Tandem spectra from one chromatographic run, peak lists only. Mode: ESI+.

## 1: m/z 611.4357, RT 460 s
m/z  intensidad
611.4357  576
609.4131  49
609.3442  43
608.4872  36
571.4527  30
539.3416  58
501.3156  67
500.3105  449
499.3089  1000
498.3009  32
406.2458  32
388.1835  62
387.1806  93
294.1158  63
284.2558  33
283.2506  272
256.2229  44
255.2191  194
137.0307  32

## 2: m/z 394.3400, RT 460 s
m/z  intensidad
394.3392  1000
392.3238  41
392.2696  13
392.2339  41
337.1471  15
333.1557  11
324.2518  13
323.2498  16
322.2434  31
279.1425  17
237.0926  12
221.1026  17
203.0843  12
179.0472  12
167.9724  116
134.0720  98
124.9917  10
123.0145  11

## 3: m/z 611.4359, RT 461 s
m/z  intensidad
611.4353  428
609.4152  46
539.3364  44
501.3113  110
500.3106  354
499.3077  1000
387.1783  154
294.1129  58
284.2569  44
283.2503  194
255.2171  193

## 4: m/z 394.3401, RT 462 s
m/z  intensidad
394.3398  1000
392.3249  62
392.2402  19
323.2491  31
322.2498  12
223.0745  15
209.0625  17
169.9681  25
168.9754  21
167.9716  226
135.0763  15
134.0727  115
123.0198  13
108.9862  11

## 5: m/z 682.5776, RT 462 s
m/z  intensidad
682.5784  1000
680.6125  34
680.5675  36
679.4727  37
679.4301  32
652.5621  76
651.5530  275
650.5522  676
595.4918  36
594.4835  45
551.3333  38
443.3455  70
406.3430  36
399.1937  32
380.2490  135
322.2415  50
311.2879  77
297.2678  42
283.2494  44
243.1584  37
207.0794  33
203.0504  39
191.0511  136
174.0418  38
173.0381  157
128.0831  33
123.0167  50
96.0519  102

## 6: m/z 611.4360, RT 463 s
m/z  intensidad
611.4346  390
609.4196  37
539.3414  47
501.3158  64
500.3117  404
499.3076  1000
427.2140  45
388.1827  38
387.1783  161
294.1165  64
283.2508  113
255.2198  95

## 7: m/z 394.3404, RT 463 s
m/z  intensidad
394.3396  1000
392.3261  55
392.2381  91
333.1576  14
323.2530  28
322.2458  23
223.0789  23
193.0659  23
181.0630  13
169.9691  38
168.9750  25
167.9727  418
158.9439  13
149.0004  13
134.0723  120
123.0172  23

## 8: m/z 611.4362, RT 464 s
m/z  intensidad
611.4355  396
501.3173  73
500.3120  362
499.3077  1000
427.2109  37
406.2471  42
388.1827  44
387.1798  152
294.1180  57
283.2507  66
255.2188  49

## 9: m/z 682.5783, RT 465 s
m/z  intensidad
682.5798  1000
680.4947  29
652.5601  57
651.5536  265
650.5526  510
594.4910  50
406.3393  41
400.2639  23
398.3568  28
381.2540  31
380.2554  108
351.1704  31
311.2826  65
310.2069  27
297.2734  31
295.1386  23
283.1031  26
247.1205  27
229.1036  34
197.0638  29
195.0761  24
192.0590  24
191.0524  120
173.0387  145
131.0219  43
128.0829  34
96.0515  66
69.0351  37

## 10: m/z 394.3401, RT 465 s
m/z  intensidad
394.3403  1000
392.3247  56
392.2356  99
335.1801  26
323.2453  24
169.9690  66
168.9762  58
167.9728  716
134.0718  126

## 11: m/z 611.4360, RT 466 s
m/z  intensidad
611.4362  406
539.3390  31
501.3148  90
500.3122  396
499.3079  1000
427.2160  33
406.2493  35
388.1831  74
387.1797  179
355.0620  42
294.1163  75
283.2514  118
255.2174  93

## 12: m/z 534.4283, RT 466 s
m/z  intensidad
534.4293  1000
532.4484  89
532.3942  37
531.4354  38
531.3527  53
491.3753  42
480.3697  32
479.3669  183
478.3642  811
477.3575  622
465.3533  220
464.3487  677
451.3316  58
450.3306  135
436.3194  57
423.3369  35
422.3374  43
419.3053  52
407.2749  194
406.2681  335
395.3437  56
394.3387  127
366.2386  51
365.2298  34
336.1828  32
310.1991  40
282.2107  84
123.0160  38

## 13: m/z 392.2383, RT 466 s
m/z  intensidad
392.2362  139
390.3095  123
169.9683  52
168.9757  80
167.9725  1000
134.0725  91

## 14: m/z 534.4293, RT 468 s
m/z  intensidad
534.4276  1000
532.5386  41
532.4510  149
532.3962  37
531.3854  47
491.3751  56
479.3704  287
478.3638  846
477.3562  607
465.3532  178
464.3481  681
451.3378  63
450.3337  260
436.3169  41
422.2934  34
420.2917  35
419.3079  41
408.2742  45
407.2764  193
406.2707  437
395.3420  37
394.3434  86
393.2654  47
367.2382  37
366.2357  63
282.2084  51
181.0640  39
123.0162  72

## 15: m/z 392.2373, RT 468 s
m/z  intensidad
392.2379  180
390.3080  121
169.9690  60
168.9743  97
167.9722  1000
134.0721  80

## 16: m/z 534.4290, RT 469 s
m/z  intensidad
534.4301  1000
532.4479  130
531.4525  56
531.3736  45
480.3701  53
479.3684  263
478.3632  708
477.3572  579
465.3511  229
464.3476  780
451.3342  53
450.3369  161
436.3130  37
426.7880  41
419.3059  125
408.2788  68
407.2698  243
406.2690  393
395.3431  36
394.3400  80
392.2499  35
366.2350  58
336.1858  52
282.2211  46
209.0577  34
197.0594  49
123.0146  65
101.0427  35

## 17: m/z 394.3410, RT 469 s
m/z  intensidad
394.3399  1000
392.3239  77
392.2386  92
323.2475  48
322.2459  18
251.0740  17
235.0799  22
209.0571  18
207.0799  20
169.9698  91
168.9745  53
167.9724  566
135.0740  17
134.0716  106

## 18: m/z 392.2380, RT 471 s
m/z  intensidad
392.2380  175
390.3087  135
169.9677  84
168.9746  66
167.9725  1000
134.0721  70

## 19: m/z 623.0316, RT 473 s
m/z  intensidad
623.0306  1000
621.5253  46
620.5402  60
558.0133  352
555.3267  63
554.3240  363
553.3208  802
541.0029  99
540.0037  978
508.4077  46
478.9792  54
477.9856  355
475.9889  150
457.9762  71
455.9814  149
415.9663  111
413.9727  116
393.9633  204
373.9545  45
351.9517  55
333.9420  48
331.9441  97
329.9466  44
289.9312  54

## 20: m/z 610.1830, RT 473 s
m/z  intensidad
607.5085  73
418.9866  144
415.0288  145
400.9790  96
357.0608  212
356.0616  414
355.0616  1000
301.0519  106
300.0526  126
299.0486  368
286.0005  82
284.9976  349
284.2557  153
283.2510  485
281.0396  88
266.9883  114
255.2177  400
240.0853  85
239.0784  410
225.0287  90
222.0724  113
221.0685  221
209.0620  86
181.0618  76
167.0342  204
149.0207  93
91.0256  86
73.0142  120

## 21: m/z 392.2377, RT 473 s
m/z  intensidad
392.2363  369
390.3072  943
390.2563  118
355.2429  121
335.1739  150
323.2524  223
322.2469  113
290.2334  187
277.1287  202
179.0458  115
177.0690  160
168.9742  295
167.9719  1000
134.0720  632
90.9470  148

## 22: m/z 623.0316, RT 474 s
m/z  intensidad
623.0311  1000
621.5045  60
620.5309  39
558.0174  265
555.3223  38
554.3236  356
553.3201  862
541.0074  115
540.0040  823
512.2842  42
508.4121  40
477.9841  304
475.9878  166
457.9813  50
455.9831  160
415.9681  119
413.9692  154
393.9651  221
353.9503  43
351.9507  90
333.9389  42
331.9430  79
290.9168  43
289.9298  44
269.9257  49

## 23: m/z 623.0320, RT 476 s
m/z  intensidad
623.0319  1000
621.5031  98
558.0153  235
555.3350  51
554.3255  314
553.3211  761
541.0135  102
540.0037  800
512.2769  39
477.9869  241
475.9893  167
457.9795  39
455.9812  151
415.9677  91
413.9703  99
393.9640  162
353.9466  48
351.9548  50
331.9444  98
289.9317  57

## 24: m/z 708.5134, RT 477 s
m/z  intensidad
708.5087  30
687.4766  41
665.4666  90
664.4560  349
663.4550  752
609.4033  80
608.3925  441
607.3903  972
553.3326  105
552.3314  438
551.3275  1000
497.2731  71
496.2679  245
495.2635  938
440.1978  47
439.1978  125

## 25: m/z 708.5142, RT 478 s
m/z  intensidad
708.5132  31
687.4739  45
665.4589  79
664.4594  283
663.4536  690
609.3981  88
608.3942  449
607.3900  939
553.3340  66
552.3314  379
551.3274  1000
497.2639  34
496.2673  279
495.2622  897
440.2013  51
439.1973  180

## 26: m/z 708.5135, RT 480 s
m/z  intensidad
687.4723  38
665.4620  65
664.4591  356
663.4557  772
609.4008  73
608.3934  348
607.3911  1000
553.3351  52
552.3303  382
551.3271  907
497.2652  48
496.2654  338
495.2626  810
440.2030  54
439.1976  119

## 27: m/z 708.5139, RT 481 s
m/z  intensidad
687.4758  31
665.4631  65
664.4580  309
663.4540  603
609.3956  91
608.3934  435
607.3911  917
553.3289  67
552.3306  385
551.3264  1000
497.2682  58
496.2681  287
495.2634  871
440.2027  54
439.1995  186

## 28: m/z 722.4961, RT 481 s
m/z  intensidad
686.4398  310
685.4365  1000
664.4567  38
663.4549  74
608.3920  55
607.3910  117
552.3305  46
551.3274  129
496.2655  34
495.2636  122

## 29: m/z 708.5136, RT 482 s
m/z  intensidad
687.4790  44
665.4612  55
664.4594  293
663.4540  578
609.3981  82
608.3948  361
607.3904  875
553.3348  68
552.3302  412
551.3270  1000
497.2706  50
496.2680  315
495.2631  920
440.2014  76
439.1985  204
383.1332  31

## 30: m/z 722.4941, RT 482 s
m/z  intensidad
686.4406  307
685.4371  1000
664.4586  43
663.4548  80
608.3944  51
607.3910  111
552.3313  50
551.3276  138
496.2659  43
495.2628  125

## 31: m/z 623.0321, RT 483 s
m/z  intensidad
623.0323  1000
621.5052  156
558.0151  282
541.0073  70
540.0043  862
478.9801  38
477.9863  305
475.9916  178
457.9815  55
455.9827  158
415.9679  114
413.9721  136
411.9764  36
395.9623  36
393.9641  214
353.9484  39
351.9518  73
333.9403  39
331.9464  84
291.9261  36
289.9351  53
269.9230  45
125.9653  36

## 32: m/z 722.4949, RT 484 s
m/z  intensidad
686.4399  302
685.4367  1000
664.4578  37
663.4554  61
608.3939  48
607.3906  103
552.3300  48
551.3268  135
496.2657  40
495.2635  142
439.1989  31

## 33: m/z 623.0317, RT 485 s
m/z  intensidad
623.0300  1000
621.5065  106
559.0172  44
558.0157  316
541.0073  119
540.0044  812
478.9884  42
477.9841  293
475.9886  162
457.9784  51
455.9811  111
415.9669  144
413.9738  88
411.9818  47
395.9613  49
393.9642  252
391.9721  41
353.9447  47
351.9544  108
333.9393  42
331.9453  112
291.9271  53
289.9310  55
287.9369  55
269.9249  43

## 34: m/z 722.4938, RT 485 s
m/z  intensidad
686.4403  304
685.4369  1000
664.4578  30
663.4553  66
608.3949  43
607.3911  96
552.3312  51
551.3261  118
496.2665  43
495.2638  136

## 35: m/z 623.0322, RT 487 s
m/z  intensidad
623.0322  1000
559.0123  52
558.0132  269
541.0065  151
540.0052  959
478.9822  45
477.9857  315
475.9896  215
457.9790  51
455.9826  195
415.9666  137
413.9714  98
393.9635  195
351.9541  84
331.9432  94
309.9411  45
289.9281  46

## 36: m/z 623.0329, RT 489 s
m/z  intensidad
623.0328  1000
558.0167  321
541.0046  121
540.0045  899
478.9850  45
477.9853  398
475.9926  200
457.9786  48
455.9832  182
415.9691  115
413.9728  130
411.9780  43
393.9631  235
373.9588  66
371.9575  46
351.9499  131
331.9457  111
311.9388  50
289.9313  51
125.9658  43

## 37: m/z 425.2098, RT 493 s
m/z  intensidad
425.2085  451
423.2289  657
423.1954  260
422.2774  299
422.2153  252
367.2135  371
365.1865  219
363.1690  233
295.1440  244
277.1235  235
253.1311  255
237.0954  482
235.1143  277
223.0816  316
221.0945  208
221.0630  269
209.0615  233
193.0626  330
184.1132  1000
183.0452  360
179.0480  313
177.0674  216
163.0529  285
137.0324  222
123.0164  291
121.0351  224
114.1000  216
90.9461  255

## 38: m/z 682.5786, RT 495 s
m/z  intensidad
682.5782  1000
680.5793  37
679.5397  33
663.4513  23
652.5601  63
651.5539  301
650.5507  565
607.3850  46
595.5110  28
594.4875  45
552.3354  22
551.3208  38
496.2707  24
495.2653  39
443.3440  37
398.2620  26
381.2624  28
380.2504  118
311.2857  64
247.1151  29
229.1061  70
209.0621  23
195.0786  25
191.0502  132
173.0400  121
131.0250  31
128.0827  42
96.0502  77

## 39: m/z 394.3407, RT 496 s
m/z  intensidad
394.3402  1000
392.3196  46
335.1740  23
323.2485  29
322.2425  25
279.1419  23
265.0894  14
249.0910  23
225.0606  15
223.0770  31
209.0636  26
193.0674  20
158.9432  30
135.0786  41
134.0714  135
123.0161  28
90.9461  39

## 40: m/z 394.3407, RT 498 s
m/z  intensidad
394.3404  1000
392.3253  34
335.1760  15
335.1343  10
323.2525  40
322.2470  18
313.2327  10
251.1145  11
235.1113  14
223.0793  23
209.0609  13
193.0652  12
158.9434  12
134.0715  129

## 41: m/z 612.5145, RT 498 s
m/z  intensidad
395.3431  118
394.3407  468
283.2521  78
255.2179  85
220.1608  144
219.1579  1000

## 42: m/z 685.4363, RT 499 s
m/z  intensidad
685.4374  1000
683.5828  357
682.5764  510
682.5062  23
652.5623  50
651.5555  154
650.5526  317
595.4895  22
594.4931  30
499.4091  18
398.2668  19
380.2532  63
338.2394  29
311.2841  30
297.2701  21
283.2511  20
243.1638  17
229.1076  18
191.0518  81
173.0385  86
131.0239  22
96.0510  52

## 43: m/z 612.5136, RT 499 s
m/z  intensidad
395.3427  159
394.3404  535
283.2517  58
255.2192  66
220.1609  174
219.1576  1000
203.1252  36

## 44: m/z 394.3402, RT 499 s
m/z  intensidad
394.3402  1000
392.3254  26
392.2769  11
392.2070  13
337.1542  11
335.2099  11
335.1711  26
333.1207  9
324.2533  22
323.2513  38
322.2440  18
279.1419  9
251.1112  9
193.0635  10
135.0752  16
134.0717  127
123.0145  10
90.9468  17

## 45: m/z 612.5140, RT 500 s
m/z  intensidad
395.3436  167
394.3402  460
283.2512  55
255.2180  57
220.1619  158
219.1577  1000

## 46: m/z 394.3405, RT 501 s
m/z  intensidad
394.3405  1000
392.3284  24
392.1957  8
337.1537  10
335.1762  15
323.2505  31
322.2440  18
321.1568  8
237.0916  15
223.0768  13
193.0673  8
163.0528  15
158.9400  8
135.0747  19
134.0720  133
90.9468  15

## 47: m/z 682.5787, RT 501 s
m/z  intensidad
682.5772  1000
680.5983  38
663.4424  31
653.5675  30
652.5542  93
651.5560  335
650.5507  632
607.3829  44
595.5056  28
594.4882  53
551.3285  44
499.4165  42
495.2645  35
443.3464  52
381.2523  52
380.2508  119
338.2408  38
312.2817  31
311.2832  61
283.2502  50
247.1197  33
229.1063  65
191.0515  133
173.0406  110
131.0239  30
128.0810  48
123.0139  37
96.0516  64

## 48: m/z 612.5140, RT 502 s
m/z  intensidad
395.3437  131
394.3409  481
283.2516  53
255.2194  49
220.1615  132
219.1579  1000

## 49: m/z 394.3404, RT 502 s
m/z  intensidad
394.3402  1000
392.3273  17
335.2063  7
335.1675  8
333.1589  9
323.2500  35
322.2429  23
307.1457  9
290.2296  7
226.9361  7
223.0824  11
209.0613  12
205.0645  7
197.0618  10
193.0647  10
134.0710  128

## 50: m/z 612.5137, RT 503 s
m/z  intensidad
395.3443  155
394.3405  477
283.2502  34
255.2181  34
220.1608  180
219.1576  1000

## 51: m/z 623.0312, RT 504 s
m/z  intensidad
623.0323  892
620.5443  52
559.0222  42
558.0144  332
541.0085  53
540.0041  1000
508.4132  47
477.9846  320
475.9885  183
457.9763  47
455.9838  175
415.9644  140
413.9698  152
395.9593  45
395.3418  136
394.3408  401
393.9668  199
353.9473  66
351.9512  77
331.9460  133
309.9398  45
291.9277  51
290.9169  46
289.9294  59
283.2522  64
283.2117  46
282.2102  137
269.9231  49

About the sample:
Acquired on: impact HD
This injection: run type: pooled QC
Dataset: Moorena bouillonii extracts
MassIVE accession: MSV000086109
